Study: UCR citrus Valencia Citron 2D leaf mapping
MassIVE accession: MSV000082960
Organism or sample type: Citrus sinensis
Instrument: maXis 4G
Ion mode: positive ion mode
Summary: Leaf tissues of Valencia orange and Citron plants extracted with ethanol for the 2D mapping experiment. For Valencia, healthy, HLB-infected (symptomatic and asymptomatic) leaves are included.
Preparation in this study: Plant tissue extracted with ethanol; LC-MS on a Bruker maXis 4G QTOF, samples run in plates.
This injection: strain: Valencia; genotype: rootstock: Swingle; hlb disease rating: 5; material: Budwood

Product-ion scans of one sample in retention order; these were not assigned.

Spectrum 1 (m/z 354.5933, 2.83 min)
ProductMz;INTENSITY
343.0856;0.280
342.1183;0.164
301.0691;1.000
258.0510;0.207
237.0213;0.147
235.1302;0.172
204.0551;0.151
173.1257;0.159
167.0745;0.228
140.9839;0.237

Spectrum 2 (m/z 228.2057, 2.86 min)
ProductMz;INTENSITY
228.2057;0.290
186.0668;0.125
184.1515;0.115
183.1467;1.000
176.0386;0.147
175.0389;0.430
171.0475;0.108
156.1334;0.283
135.1184;0.100
91.0553;0.100

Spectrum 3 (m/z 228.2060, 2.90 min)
ProductMz;INTENSITY
228.2080;0.417
219.0248;0.439
214.0588;0.288
213.0516;0.970
209.1542;0.326
204.9626;0.235
187.0513;0.220
186.0276;0.250
183.1479;1.000
139.9991;0.424

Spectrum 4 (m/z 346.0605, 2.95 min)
ProductMz;INTENSITY
346.0614;1.000
344.2440;0.585
332.0471;0.700
297.0968;0.275
283.0463;0.290
273.0354;0.280
259.0518;0.244
251.1100;0.280
223.1322;0.321
126.9975;0.233

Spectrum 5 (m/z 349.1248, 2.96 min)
ProductMz;INTENSITY
349.1238;1.000
347.0663;0.087
288.1564;0.050
247.0925;0.050
246.1185;0.209
245.1156;0.254
182.0803;0.277
164.0679;0.141
126.9984;0.098
107.0799;0.050

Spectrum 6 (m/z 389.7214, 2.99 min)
ProductMz;INTENSITY
389.7208;1.000
376.2253;0.088
375.7220;0.132
367.0836;0.034
354.7035;0.046
354.2028;0.053
352.2139;0.038
340.2072;0.094
254.1602;0.033
86.0960;0.102

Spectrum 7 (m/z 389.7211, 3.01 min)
ProductMz;INTENSITY
389.7237;1.000
376.2199;0.104
376.0913;0.085
375.7171;0.201
354.1797;0.082
340.2098;0.259
212.1369;0.086
170.0593;0.095
159.0917;0.080
86.0942;0.089

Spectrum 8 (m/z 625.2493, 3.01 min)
ProductMz;INTENSITY
623.1612;0.097
369.1155;0.105
341.2631;0.071
339.2530;0.066
321.2431;0.090
318.0673;0.163
317.0637;1.000
207.0651;0.570
175.0383;0.108
127.0390;0.075

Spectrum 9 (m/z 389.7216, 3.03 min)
ProductMz;INTENSITY
389.7233;1.000
355.2029;0.167
294.1013;0.157
275.0634;0.194
243.0948;0.264
242.1073;0.218
235.1219;0.157
207.0602;0.199
133.0994;0.222
119.0494;0.352

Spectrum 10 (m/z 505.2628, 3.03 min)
ProductMz;INTENSITY
257.2097;1.000
227.1978;0.605
221.1898;0.223
209.1892;0.309
207.0622;0.753
191.1772;0.234
165.0906;0.229
147.0451;0.231
135.1160;0.191
127.0397;0.250

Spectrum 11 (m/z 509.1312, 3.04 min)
ProductMz;INTENSITY
509.1338;0.315
495.1808;0.157
494.1767;1.000
451.1732;0.135
350.1350;0.094
307.1288;0.280
207.0635;0.350
191.0817;0.224
175.0387;0.171
165.0888;0.087

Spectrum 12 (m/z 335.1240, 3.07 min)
ProductMz;INTENSITY
335.1217;1.000
333.1553;0.442
327.1464;0.385
317.1132;0.375
305.0764;0.423
299.1036;0.471
150.0524;0.596
149.0561;0.346
121.1017;0.539
112.9955;0.346

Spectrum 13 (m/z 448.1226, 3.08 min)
ProductMz;INTENSITY
284.0929;0.052
231.0506;0.072
200.0706;0.735
158.0663;0.183
157.0639;1.000
155.0575;0.079
147.1161;0.058
145.0626;0.225
129.0702;0.220
127.0379;0.071

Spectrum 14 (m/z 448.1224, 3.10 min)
ProductMz;INTENSITY
329.1563;0.169
312.1505;0.180
311.1504;1.000
293.1355;0.230
200.0709;0.213
167.1057;0.488
157.0636;0.202
149.0939;0.493
121.1004;0.992
93.0687;0.174

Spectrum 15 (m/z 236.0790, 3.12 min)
ProductMz;INTENSITY
236.0790;0.381
221.0312;0.279
203.0213;1.000
185.0064;0.216
149.0924;0.458
142.9990;0.231
131.0861;0.211
124.9897;0.226
121.0990;0.779
93.0670;0.400

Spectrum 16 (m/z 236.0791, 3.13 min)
ProductMz;INTENSITY
236.0797;0.122
221.0285;0.261
203.0228;0.347
185.0138;0.220
177.0065;0.163
161.0112;0.237
149.0962;1.000
143.0023;0.486
124.9877;0.176
121.1003;0.428

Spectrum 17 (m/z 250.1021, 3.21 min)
ProductMz;INTENSITY
229.0755;0.160
193.0514;0.104
174.9805;0.120
167.0469;0.144
166.0469;1.000
163.0680;0.120
125.0217;0.120
109.1009;0.104
109.0206;0.096
108.0598;0.132

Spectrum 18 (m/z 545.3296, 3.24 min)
ProductMz;INTENSITY
545.3272;1.000
543.3137;0.143
543.2418;0.041
543.1997;0.039
543.1615;0.030
498.4898;0.043
365.2662;0.069
301.0707;0.154
207.0628;0.034
203.0536;0.034

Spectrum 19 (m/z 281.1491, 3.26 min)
ProductMz;INTENSITY
281.1491;1.000
272.1505;0.637
266.1417;0.333
263.2145;0.298
209.1279;0.303
192.1321;0.488
191.1057;0.506
141.0707;0.220
132.0584;0.208
121.0285;0.220

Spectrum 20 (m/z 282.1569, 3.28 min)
ProductMz;INTENSITY
282.1561;1.000
273.0956;0.125
264.1438;0.224
229.0211;0.128
227.1008;0.153
197.1326;0.157
192.1287;0.149
186.0572;0.142
158.9928;0.196
141.0701;0.125

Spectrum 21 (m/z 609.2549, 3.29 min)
ProductMz;INTENSITY
607.1642;0.035
370.1181;0.038
369.1180;0.192
351.1107;0.034
303.0799;0.046
301.0687;0.054
208.0660;0.112
207.0641;1.000
175.0375;0.168
147.0432;0.047

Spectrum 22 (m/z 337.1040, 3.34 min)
ProductMz;INTENSITY
337.0997;1.000
335.1708;0.148
309.1345;0.121
296.1080;0.152
255.1581;0.152
233.0147;0.137
207.0630;0.152
177.0074;0.242
171.0771;0.125
161.0096;0.125

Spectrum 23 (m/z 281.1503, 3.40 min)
ProductMz;INTENSITY
281.1500;1.000
272.1330;0.182
271.1424;0.125
216.0722;0.114
159.0902;0.114
146.9846;0.118
130.0643;0.141
116.9812;0.129
105.0346;0.221
98.9754;0.251

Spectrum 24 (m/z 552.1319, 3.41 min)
ProductMz;INTENSITY
552.1270;0.527
549.1206;0.232
388.1258;0.146
305.0796;0.202
304.0795;1.000
302.0811;0.212
301.0721;0.390
289.0536;0.461
244.0993;0.181
207.0614;0.173

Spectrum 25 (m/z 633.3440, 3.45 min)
ProductMz;INTENSITY
633.3422;0.645
631.3289;1.000
589.3575;0.080
587.3443;0.118
383.2751;0.105
367.2795;0.067
365.2625;0.093
331.0795;0.109
289.0511;0.121
207.0640;0.064

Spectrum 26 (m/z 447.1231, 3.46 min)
ProductMz;INTENSITY
447.1237;1.000
410.1972;0.283
395.0648;0.194
339.0757;0.177
314.1414;0.236
287.0871;0.232
233.0255;0.198
200.9968;0.190
119.0849;0.169
83.0479;0.548

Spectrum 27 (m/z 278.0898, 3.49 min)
ProductMz;INTENSITY
235.0725;1.000
221.0295;0.313
203.0257;0.313
189.1313;0.564
179.0209;0.348
177.0059;0.383
161.0101;0.520
145.1003;0.339
143.0033;0.339
133.0625;0.335

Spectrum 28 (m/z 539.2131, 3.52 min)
ProductMz;INTENSITY
539.2115;1.000
537.2286;0.157
536.1714;0.146
498.4921;0.172
453.1696;0.369
435.1584;0.122
288.0798;0.122
281.0814;0.106
125.0607;0.095
109.0233;0.095

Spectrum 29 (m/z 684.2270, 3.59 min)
ProductMz;INTENSITY
684.2369;0.451
681.3469;0.109
377.6629;0.093
375.1028;0.141
296.1104;0.331
207.0658;0.086
152.0676;0.145
135.0616;0.148
134.0591;1.000
85.0278;0.097

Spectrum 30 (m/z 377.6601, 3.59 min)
ProductMz;INTENSITY
377.6597;1.000
369.1499;0.063
362.6548;0.065
359.6508;0.096
355.6538;0.057
344.0271;0.059
224.8499;0.051
191.0564;0.062
177.0582;0.068
172.0726;0.051

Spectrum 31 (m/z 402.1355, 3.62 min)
ProductMz;INTENSITY
350.1111;0.465
307.0877;0.250
298.0888;0.394
278.0862;0.495
269.0864;1.000
235.0673;0.262
226.0669;0.406
203.0215;0.260
177.0050;0.277
105.0312;0.450

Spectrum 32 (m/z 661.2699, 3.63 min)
ProductMz;INTENSITY
659.2902;0.642
558.2346;0.444
557.2230;0.944
539.2177;0.601
413.1830;0.485
395.1742;1.000
378.1607;0.379
215.1071;0.525
205.1206;0.414
187.1107;0.742

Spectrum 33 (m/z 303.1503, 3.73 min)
ProductMz;INTENSITY
303.1525;1.000
294.1518;0.157
279.0480;0.076
273.0248;0.076
265.1078;0.074
259.0963;0.082
237.0258;0.082
158.9941;0.094
128.9840;0.106
123.0736;0.066

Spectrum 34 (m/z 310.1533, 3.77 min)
ProductMz;INTENSITY
308.1543;0.132
300.1225;0.185
289.0994;0.132
191.0212;0.141
163.1436;0.132
160.0793;0.181
159.0889;0.163
143.0048;0.128
135.0589;0.176
134.0582;1.000

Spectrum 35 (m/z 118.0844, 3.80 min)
ProductMz;INTENSITY
118.0853;1.000
94.9793;0.103

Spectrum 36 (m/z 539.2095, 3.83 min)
ProductMz;INTENSITY
539.2111;1.000
537.2284;0.079
537.1381;0.062
454.1763;0.064
453.1732;0.813
435.1601;0.086
302.0628;0.062
288.0846;0.092
281.0788;0.069
274.0678;0.075

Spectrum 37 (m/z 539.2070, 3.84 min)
ProductMz;INTENSITY
539.2114;1.000
498.4924;0.188
454.1823;0.089
453.1739;0.417
435.1597;0.117
402.1453;0.090
395.4828;0.094
393.1560;0.183
288.0852;0.292
273.1354;0.140

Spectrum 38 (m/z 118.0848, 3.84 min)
ProductMz;INTENSITY
118.0858;1.000
96.0097;0.136

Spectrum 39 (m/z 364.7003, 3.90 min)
ProductMz;INTENSITY
363.1734;0.194
354.1683;0.143
339.1640;0.117
338.1490;0.143
332.1674;0.215
242.1071;0.134
195.1128;0.115
165.0865;0.117
136.0743;0.550
86.0952;1.000

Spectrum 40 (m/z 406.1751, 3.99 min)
ProductMz;INTENSITY
406.1710;0.221
397.1714;0.371
388.1691;0.225
376.1546;0.143
363.1836;0.168
344.6789;0.150
301.1265;0.161
264.1761;0.146
187.0610;0.182
165.0899;1.000

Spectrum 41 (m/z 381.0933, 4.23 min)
ProductMz;INTENSITY
381.0926;1.000
379.0615;0.144
378.0410;0.151
351.0522;0.133
309.1103;0.114
282.0898;0.117
275.0652;0.125
146.0565;0.125
136.1178;0.117
83.0478;0.117

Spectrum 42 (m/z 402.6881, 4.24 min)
ProductMz;INTENSITY
402.6884;1.000
394.1788;0.015
389.1952;0.014
388.6872;0.056
358.1613;0.021
353.1583;0.020
339.6653;0.017
338.1604;0.032
170.0587;0.024
130.0636;0.076

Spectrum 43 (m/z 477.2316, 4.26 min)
ProductMz;INTENSITY
373.1836;0.510
356.1786;0.190
355.1743;0.459
337.1653;0.498
319.1539;0.206
229.1416;1.000
165.1263;0.888
147.1158;0.409
127.0363;0.211
119.0815;0.246

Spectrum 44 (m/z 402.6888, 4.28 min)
ProductMz;INTENSITY
402.6915;1.000
380.6624;0.110
337.0795;0.120
313.1398;0.189
268.1237;0.107
207.0724;0.120
191.0773;0.110
186.1122;0.113
182.1114;0.129
133.1021;0.113

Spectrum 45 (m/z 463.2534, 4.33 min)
ProductMz;INTENSITY
359.2077;0.111
342.2003;0.284
341.1954;1.000
324.1852;0.176
323.1853;0.596
305.1732;0.235
287.1661;0.120
179.1412;0.211
95.0821;0.140
81.0691;0.114

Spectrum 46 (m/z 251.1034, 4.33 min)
ProductMz;INTENSITY
251.1021;0.362
234.9415;0.073
219.0914;0.098
208.0865;1.000
199.0775;0.262
187.0767;0.100
182.9934;0.081
177.0099;0.071
136.0081;0.102
81.0681;0.116

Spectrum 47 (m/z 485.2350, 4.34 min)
ProductMz;INTENSITY
485.2359;1.000
401.2026;0.021
400.2009;0.100
399.1984;0.582
381.1882;0.066
339.1765;0.053
285.1367;0.021
228.0278;0.017
127.0315;0.018
109.1033;0.020

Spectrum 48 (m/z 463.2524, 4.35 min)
ProductMz;INTENSITY
359.2050;0.190
342.1975;0.147
341.1937;1.000
323.1835;0.661
305.1750;0.212
197.1516;0.126
179.1403;0.173
161.1299;0.129
127.0378;0.076
95.0840;0.090

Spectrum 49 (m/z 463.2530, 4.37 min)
ProductMz;INTENSITY
359.2057;0.138
342.1969;0.176
341.1945;1.000
324.1891;0.124
323.1837;0.465
305.1736;0.194
287.1632;0.069
179.1414;0.105
161.1321;0.126
151.0760;0.064

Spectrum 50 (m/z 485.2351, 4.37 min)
ProductMz;INTENSITY
485.2361;1.000
460.7110;0.042
425.1514;0.044
401.2054;0.059
400.1993;0.161
399.1986;0.704
399.1403;0.060
381.1838;0.092
259.0824;0.060
242.1014;0.040

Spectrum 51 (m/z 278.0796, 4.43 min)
ProductMz;INTENSITY
265.0875;0.077
238.1241;0.086
237.0190;0.089
235.0228;0.153
234.0288;0.100
233.0261;1.000
232.1252;0.080
183.9102;0.109
161.0370;0.094
129.0381;0.094

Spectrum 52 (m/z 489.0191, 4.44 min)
ProductMz;INTENSITY
372.1737;0.103
371.6773;0.308
349.6641;0.045
273.0138;0.235
259.1313;0.044
259.0016;0.051
258.0066;0.065
257.0031;0.508
256.0078;0.083
255.0054;1.000

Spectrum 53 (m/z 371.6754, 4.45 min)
ProductMz;INTENSITY
371.6743;1.000
362.6727;0.076
350.1700;0.061
349.6617;0.162
340.6567;0.092
335.6628;0.085
331.6556;0.048
328.1516;0.044
327.1595;0.073
326.6632;0.077

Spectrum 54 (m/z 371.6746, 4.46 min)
ProductMz;INTENSITY
371.6762;1.000
363.1665;0.054
362.6732;0.096
349.6583;0.127
341.1613;0.063
340.6540;0.083
327.1566;0.104
299.1458;0.063
286.0848;0.060
202.0826;0.051

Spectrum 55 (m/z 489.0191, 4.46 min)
ProductMz;INTENSITY
445.2112;0.123
372.1820;0.079
371.6764;0.307
273.0161;0.143
259.0006;0.091
258.0066;0.080
257.0018;0.465
255.0057;1.000
254.9759;0.110
161.0626;0.084

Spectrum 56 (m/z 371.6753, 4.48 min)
ProductMz;INTENSITY
371.6717;0.588
363.1634;0.101
358.1049;0.209
349.6635;0.130
344.0771;0.191
343.0786;1.000
327.0499;0.120
285.1438;0.103
180.0599;0.089
153.0162;0.101

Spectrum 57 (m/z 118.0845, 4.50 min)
ProductMz;INTENSITY
118.1602;0.095
118.1095;0.220
118.0853;1.000
116.9883;0.121

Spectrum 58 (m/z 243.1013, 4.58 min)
ProductMz;INTENSITY
243.1037;1.000
240.9318;0.136
218.0601;0.123
213.0625;0.115
203.0240;0.115
189.0546;0.328
181.1637;0.196
177.0455;0.115
144.9963;0.149
131.0471;0.226

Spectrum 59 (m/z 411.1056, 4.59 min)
ProductMz;INTENSITY
411.1103;1.000
394.1523;0.158
388.9030;0.169
381.0588;0.353
378.1397;0.130
352.1748;0.133
338.7005;0.137
291.2971;0.119
284.7645;0.133
149.0860;0.126

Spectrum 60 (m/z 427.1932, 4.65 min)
ProductMz;INTENSITY
427.1939;1.000
411.2106;0.087
351.2001;0.104
346.1764;0.108
323.2043;0.129
320.8851;0.068
263.1339;0.089
178.0232;0.068
171.1143;0.089
107.0817;0.125

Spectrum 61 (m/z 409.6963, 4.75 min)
ProductMz;INTENSITY
409.6972;1.000
395.0956;0.073
388.8831;0.087
370.8775;0.075
345.1735;0.073
313.0937;0.055
284.1512;0.055
220.1686;0.056
130.0623;0.131
118.9729;0.056

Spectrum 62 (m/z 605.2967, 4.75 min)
ProductMz;INTENSITY
545.1699;0.120
448.2388;0.183
447.2361;1.000
343.2333;0.115
337.2307;0.115
279.1426;0.135
227.1844;0.113
213.1634;0.202
211.1493;0.151
184.1211;0.293

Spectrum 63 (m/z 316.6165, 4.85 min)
ProductMz;INTENSITY
315.0832;0.407
282.0942;1.000
277.1406;0.153
251.0961;0.187
233.0718;0.131
211.0096;0.164
201.1610;0.202
161.1284;0.127
149.0574;0.403
107.0836;0.134

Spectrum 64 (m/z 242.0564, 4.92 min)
ProductMz;INTENSITY
228.0471;0.641
227.1881;0.359
223.0348;0.326
222.0210;1.000
220.8495;0.435
200.9089;0.370
198.1083;0.326
187.0329;0.326
169.0633;0.370
160.0435;0.348

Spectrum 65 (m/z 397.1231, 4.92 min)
ProductMz;INTENSITY
397.1266;1.000
395.1027;0.853
365.0633;0.265
351.7797;0.098
344.8990;0.102
315.0141;0.129
301.8610;0.098
212.9276;0.132
212.0675;0.123
147.0858;0.102

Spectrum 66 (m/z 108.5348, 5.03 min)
ProductMz;INTENSITY
99.0180;0.119
98.6052;0.039
98.5120;1.000
96.0102;0.154
95.9638;0.092

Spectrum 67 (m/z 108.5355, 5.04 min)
ProductMz;INTENSITY
98.0140;0.308
87.0053;1.000
86.0077;0.569

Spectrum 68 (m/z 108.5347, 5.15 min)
ProductMz;INTENSITY
104.5277;0.099
98.5115;1.000
95.0095;0.060
88.6225;0.060
87.0030;0.267

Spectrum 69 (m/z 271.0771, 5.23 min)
ProductMz;INTENSITY
269.0714;0.208
260.0692;0.234
252.0527;0.164
251.0395;0.208
248.0619;0.219
243.0358;0.190
242.0415;0.371
233.0358;1.000
227.0210;0.149
173.0188;0.155

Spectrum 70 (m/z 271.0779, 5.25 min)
ProductMz;INTENSITY
252.0586;0.337
251.0404;0.346
241.0499;0.151
236.0146;0.165
234.0433;0.140
233.0382;1.000
195.0116;0.146
189.0065;0.109
161.0178;0.100
140.0120;0.100

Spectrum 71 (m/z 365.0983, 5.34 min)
ProductMz;INTENSITY
365.1028;1.000
344.1786;0.131
343.0801;0.131
339.1517;0.160
335.0556;0.281
315.8889;0.165
281.1202;0.165
158.9942;0.189
131.1148;0.155
81.0698;0.155

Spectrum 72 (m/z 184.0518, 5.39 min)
ProductMz;INTENSITY
179.0476;0.814
170.0388;0.929
163.0785;0.310
161.0348;0.496
159.9679;1.000
156.1364;0.611
143.0769;0.336
141.9585;0.363
133.9790;0.301
131.9712;0.478

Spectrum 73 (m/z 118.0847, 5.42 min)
ProductMz;INTENSITY
118.1210;0.166
118.0858;1.000
118.0629;0.101

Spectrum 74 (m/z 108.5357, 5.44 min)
ProductMz;INTENSITY
99.0002;0.259
96.0092;1.000
87.0058;0.906
81.0708;0.271

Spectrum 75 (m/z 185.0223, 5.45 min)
ProductMz;INTENSITY
182.0508;0.380
179.0430;0.503
174.9694;0.199
172.9686;0.462
170.0403;1.000
161.0393;0.351
152.0378;0.216
144.9895;0.205
142.0288;0.164
112.0812;0.175

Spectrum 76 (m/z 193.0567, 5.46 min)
ProductMz;INTENSITY
193.0547;1.000
190.0779;0.397
184.0500;0.336
178.0551;0.466
170.0406;0.748
169.0223;0.435
161.0352;0.420
154.0779;0.244
144.0195;0.260
134.0992;0.260

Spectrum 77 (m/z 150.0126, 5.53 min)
ProductMz;INTENSITY
150.0135;1.000
146.0282;0.088
132.0053;0.079
128.0146;0.053
117.0260;0.163

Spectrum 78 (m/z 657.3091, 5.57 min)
ProductMz;INTENSITY
657.3083;1.000
634.5286;0.024
596.4059;0.023
453.2089;0.064
414.1837;0.033
413.1779;0.214
388.8824;0.027
227.0867;0.072
209.0803;0.040
187.0939;0.058

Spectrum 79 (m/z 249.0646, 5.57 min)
ProductMz;INTENSITY
238.0632;0.815
238.0291;0.379
237.0145;0.311
229.0254;0.466
226.0497;1.000
223.0776;0.311
223.0370;0.311
220.9433;0.311
219.0367;0.543
210.0401;0.350

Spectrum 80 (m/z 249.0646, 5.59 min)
ProductMz;INTENSITY
242.0667;0.255
238.0548;0.379
238.0339;0.393
230.0434;0.345
229.0532;0.538
229.0281;0.538
228.0448;0.607
219.0357;1.000
197.0274;0.821
188.0218;0.669

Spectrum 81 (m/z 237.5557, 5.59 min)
ProductMz;INTENSITY
235.9652;0.402
235.0474;1.000
230.0410;0.478
228.0397;0.533
226.0497;0.620
210.0324;0.663
197.0276;0.891
188.0303;0.598
135.8244;0.413
109.1056;0.424

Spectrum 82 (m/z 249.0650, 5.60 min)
ProductMz;INTENSITY
238.0551;0.514
230.0425;0.293
229.0530;0.330
228.7923;0.312
226.0511;0.771
221.1160;0.303
219.0431;0.560
210.0389;0.404
197.0283;1.000
196.0056;0.486

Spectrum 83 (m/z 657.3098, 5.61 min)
ProductMz;INTENSITY
657.3091;1.000
454.2093;0.023
453.2051;0.079
414.1785;0.023
413.1768;0.137
339.9809;0.061
337.1002;0.043
267.1213;0.016
245.1410;0.029
227.0845;0.031

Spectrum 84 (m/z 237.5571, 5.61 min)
ProductMz;INTENSITY
236.0510;0.268
235.0542;0.427
228.0434;0.268
226.0504;1.000
219.0376;0.435
198.0149;0.312
197.0306;0.565
188.0201;0.819
160.0378;0.500
121.0279;0.246

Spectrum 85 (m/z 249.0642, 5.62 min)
ProductMz;INTENSITY
238.0554;0.710
235.0532;0.434
234.0454;1.000
229.0280;0.987
219.0345;0.645
212.0381;0.540
205.0174;0.592
196.0274;0.684
184.9694;0.487
182.9325;0.434

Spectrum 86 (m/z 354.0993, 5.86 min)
ProductMz;INTENSITY
354.0990;1.000
331.0446;0.087
301.9045;0.095
285.9500;0.081
239.0572;0.151
231.0826;0.092
204.0910;0.109
197.0942;0.078
165.0242;0.168
163.0306;0.123

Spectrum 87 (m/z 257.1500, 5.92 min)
ProductMz;INTENSITY
252.9474;1.000
248.9435;0.468
238.0459;0.227
234.9377;0.649
229.0484;0.643
227.0712;0.227
217.0455;0.214
189.0518;0.428
185.0637;0.266
133.9991;0.182

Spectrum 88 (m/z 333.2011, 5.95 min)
ProductMz;INTENSITY
333.2051;1.000
324.2997;0.081
308.1137;0.129
278.0941;0.089
274.8913;0.065
265.0457;0.081
249.9150;0.059
191.1100;0.063
149.0600;0.224
97.0971;0.070

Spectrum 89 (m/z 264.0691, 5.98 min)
ProductMz;INTENSITY
253.0570;0.376
250.0572;0.352
241.0533;0.272
236.0208;0.267
235.0385;0.441
234.0466;0.574
226.0289;1.000
220.0304;0.223
217.0276;0.450
212.0273;0.238

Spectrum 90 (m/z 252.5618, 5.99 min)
ProductMz;INTENSITY
250.0567;0.273
245.0305;0.263
241.0533;0.869
235.1624;0.263
235.0360;1.000
234.0475;0.348
226.0289;0.914
211.0219;0.283
208.0184;0.318
204.9864;0.263

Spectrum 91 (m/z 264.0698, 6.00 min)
ProductMz;INTENSITY
264.0695;0.302
262.0651;0.256
253.0644;0.810
245.0507;0.236
244.0287;0.610
235.0316;0.744
234.0446;0.733
226.0314;1.000
203.0254;0.256
194.0251;0.205

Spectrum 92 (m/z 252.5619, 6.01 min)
ProductMz;INTENSITY
250.0617;0.235
250.0464;0.230
245.0489;0.452
243.0402;0.217
241.0516;0.439
235.0318;0.987
226.0311;1.000
217.0240;0.422
212.0355;0.322
203.0280;0.361

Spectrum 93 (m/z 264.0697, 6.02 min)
ProductMz;INTENSITY
253.0582;1.000
250.0634;0.469
249.0598;0.327
242.9791;0.381
235.0445;0.398
226.0314;0.699
224.1584;0.381
203.0227;0.522
198.9558;0.354
180.9979;0.327

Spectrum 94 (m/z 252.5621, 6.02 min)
ProductMz;INTENSITY
245.0508;0.728
241.0488;0.562
235.0424;1.000
235.0109;0.324
226.0307;0.877
223.9331;0.281
219.0404;0.298
211.0266;0.631
203.0380;0.351
165.0516;0.500

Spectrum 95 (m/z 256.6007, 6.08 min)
ProductMz;INTENSITY
254.0997;0.530
245.0950;0.496
236.0856;0.991
229.0537;1.000
225.0116;0.513
217.0521;0.530
205.0471;0.852
189.0595;0.687
135.0788;0.852
107.0830;0.756

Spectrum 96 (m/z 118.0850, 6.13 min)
ProductMz;INTENSITY
118.0855;1.000
116.5279;0.063

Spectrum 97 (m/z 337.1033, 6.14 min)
ProductMz;INTENSITY
337.0983;1.000
312.9236;0.103
308.9095;0.093
305.9151;0.116
303.9142;0.106
303.2385;0.120
294.9084;0.219
290.8941;0.106
285.2055;0.093
233.1589;0.143

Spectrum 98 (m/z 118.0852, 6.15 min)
ProductMz;INTENSITY
118.0833;1.000
103.9937;0.055
78.9850;0.080

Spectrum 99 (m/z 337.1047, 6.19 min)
ProductMz;INTENSITY
337.1019;1.000
335.2177;0.459
331.1873;0.069
314.9008;0.080
313.2162;0.069
298.3615;0.073
294.0851;0.091
278.8857;0.067
250.0001;0.067
134.0015;0.067

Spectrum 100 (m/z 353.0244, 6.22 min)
ProductMz;INTENSITY
353.0260;1.000
340.8465;0.126
312.8839;0.145
310.1295;0.167
266.9560;0.167
195.1324;0.145
195.0617;0.160
159.1199;0.175
147.1257;0.160
87.0444;0.126
